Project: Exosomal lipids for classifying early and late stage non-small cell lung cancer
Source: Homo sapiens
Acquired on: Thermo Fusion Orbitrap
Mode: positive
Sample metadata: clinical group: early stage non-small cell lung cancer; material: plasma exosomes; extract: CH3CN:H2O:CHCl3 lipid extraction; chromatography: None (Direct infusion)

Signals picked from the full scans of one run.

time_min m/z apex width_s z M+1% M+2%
5.26 280.162 3.6e4 189 - - -
5.26 258.170 3.5e4 27 - - -
5.26 636.121 3.2e4 32 - - -
5.26 597.092 3.2e4 38 - - -
5.26 582.751 2.8e4 59 - - -
5.35 776.599 4.2e4 145 - - -
5.35 301.141 3.9e4 97 - - -
5.35 616.177 3.8e4 145 - - -
5.44 694.496 5.7e4 81 - - -
5.44 835.757 4.1e4 210 - - -
5.44 465.143 3.2e4 59 - - -
5.44 223.064 2.9e4 65 - - -
5.44 257.247 2.6e4 32 - - -
5.53 760.585 3.7e5 157 - - -
5.53 489.314 5.1e4 70 - - -
5.53 317.215 4.7e4 286 - - -
5.53 743.689 4.3e4 259 - - -
5.53 759.588 3.9e4 102 - - -
5.53 631.114 3.2e4 59 - - -
5.53 626.777 3.1e4 70 - - -
5.53 212.149 3.1e4 38 - - -
5.53 577.744 3.1e4 32 - - -
5.62 467.301 4.0e4 59 - - -
5.62 511.328 3.9e4 59 - - -
5.62 582.416 3.9e4 119 - - -
5.71 546.831 4.7e4 81 - - -
5.71 563.069 3.5e4 49 - - -
5.79 788.616 7.5e4 49 1 58 -
5.79 731.606 3.8e4 59 - - -
5.79 873.774 3.0e4 70 - - -
5.88 904.833 5.0e4 237 - - -
5.88 242.248 3.6e4 86 - - -
5.97 629.862 5.1e4 43 - - -
5.97 432.238 4.4e4 97 - - -
5.97 668.870 4.0e4 48 - - -
5.97 683.491 3.8e4 216 - - -
6.06 853.726 4.3e4 145 - - -
6.06 440.410 3.9e4 81 - - -
6.15 788.616 7.2e4 59 1 61 -
6.15 515.891 3.8e4 81 - - -
